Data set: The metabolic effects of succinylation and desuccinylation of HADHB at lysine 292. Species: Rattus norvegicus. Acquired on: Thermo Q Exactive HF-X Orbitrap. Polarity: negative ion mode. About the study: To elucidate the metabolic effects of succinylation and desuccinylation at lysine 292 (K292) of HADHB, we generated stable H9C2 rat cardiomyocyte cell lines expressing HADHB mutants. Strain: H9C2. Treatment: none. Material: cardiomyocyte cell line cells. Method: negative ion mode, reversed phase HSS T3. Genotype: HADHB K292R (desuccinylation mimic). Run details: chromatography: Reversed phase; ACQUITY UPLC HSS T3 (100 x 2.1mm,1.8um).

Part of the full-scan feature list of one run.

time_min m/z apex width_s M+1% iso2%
2.86 455.0713 5.0e5 14 - -
2.86 215.1982 4.6e5 76 - -
2.87 137.0233 3.4e6 10 - -
2.87 157.0499 1.7e6 19 - -
2.87 243.1707 1.7e6 5 - -
2.87 426.1307 6.0e5 17 - -
2.89 112.0506 5.6e6 330 - -
2.89 404.1475 5.0e6 13 21 -
2.89 221.0243 5.3e5 38 - -
2.89 168.0453 5.3e5 24 - -
2.89 199.0605 5.2e5 17 - -
2.89 188.0742 4.5e5 6 - -
2.89 160.0607 4.1e5 38 - -
2.90 153.8677 4.2e5 22 - -
2.91 352.1306 1.2e6 7 - -
2.91 468.2805 6.6e5 7 - -
2.91 715.6919 4.5e5 4 142 -
2.91 307.0798 4.2e5 19 - -
2.92 188.0381 1.5e6 7 - -
2.92 201.0763 7.2e5 29 - -
2.94 154.9183 4.5e5 14 - -
2.95 838.9680 8.8e5 7 137 -
2.95 163.0754 5.5e5 34 - -
2.95 141.0288 4.6e5 28 - -
2.96 179.0551 4.8e6 319 - -
2.96 242.1755 4.4e5 21 - -
2.96 156.8939 4.4e5 35 - -
2.97 159.0649 3.0e6 14 10 -
2.97 260.0959 1.8e6 4 22 -
2.97 96.9763 8.8e5 4 - -
2.97 210.9093 5.9e5 53 - -
2.97 134.0598 4.2e5 6 - -
2.99 604.3563 7.3e5 5 58 -
2.99 258.1347 4.2e5 6 - -
3.00 141.0548 1.1e6 94 - -
3.00 198.9747 4.6e5 63 - -
3.01 208.9300 1.1e6 99 - -
3.01 195.8101 7.4e5 38 - -
3.02 109.0286 9.4e5 9 - -
3.02 576.9062 6.0e5 37 - -
3.02 210.0763 5.9e5 13 - -
3.02 299.0052 5.3e5 82 - -
3.05 708.3601 9.1e5 6 - -
3.05 509.6731 4.9e5 5 - -
3.05 784.1444 4.4e5 12 - -
3.05 510.6751 4.3e5 5 - -
3.06 145.0861 2.8e6 14 - -
3.06 491.6877 2.4e6 5 51 -
3.06 252.0875 1.4e6 6 27 -
3.06 186.1128 8.5e5 6 - -
3.06 984.3852 8.2e5 5 69 -
3.06 213.1855 5.3e5 57 - -
3.06 91.0289 4.3e5 8 - -
3.07 87.0440 5.6e6 8 8 -
3.07 619.3103 5.8e5 5 - -
3.10 108.0442 9.1e5 13 - -
3.10 96.9624 6.6e5 26 - -
3.11 225.0072 3.7e6 8 - -
3.11 278.9940 9.2e5 8 - -
3.11 241.1192 7.9e5 9 - -
3.11 618.8059 7.5e5 6 - -
3.11 226.0069 6.0e5 8 - -
3.11 240.9769 5.8e5 5 - -
3.11 167.0341 4.3e5 36 - -
3.11 197.0811 4.2e5 44 - -
3.12 132.8666 1.5e6 99 - -
3.12 163.0392 1.2e6 11 - -
3.12 611.8364 1.1e6 5 85 -
3.12 172.1417 9.2e5 66 - -
3.12 203.0916 5.9e5 9 - -
3.12 196.0603 5.4e5 15 - -
3.12 688.4196 4.9e5 4 - -
3.14 874.4112 1.0e6 5 - -
3.14 314.9786 5.0e5 50 - -
3.15 79.9559 7.0e5 4 - -
3.15 387.2232 5.6e5 5 - -
3.17 236.0953 9.8e5 5 - -
3.17 297.2424 7.8e5 56 - -
3.17 351.0269 7.2e5 6 - -
3.17 473.2584 6.3e5 5 - -
3.17 254.9586 4.2e5 28 - -
3.19 158.0810 2.1e6 17 - -
3.19 313.0728 9.9e5 6 - -
3.19 289.0270 8.0e5 8 - -
3.19 329.0466 6.8e5 7 - -
3.19 182.0813 4.6e5 12 - -
3.20 277.1547 1.3e6 7 - -
3.21 673.3713 1.7e6 5 74 -
3.21 856.4954 6.7e5 5 - -
3.23 238.1073 9.5e5 5 - -
3.23 215.0916 7.6e5 28 - -
3.23 565.0431 6.6e5 18 - -
3.23 155.0337 5.0e5 21 - -
3.24 577.2926 1.2e6 5 75 -
3.24 153.0546 5.8e5 33 - -
3.24 199.8044 4.2e5 37 - -
3.24 150.0552 4.2e5 8 - -
3.26 410.5635 3.3e6 23 - -
3.26 333.1113 3.2e6 6 12 -
3.26 479.1941 2.7e6 6 32 -
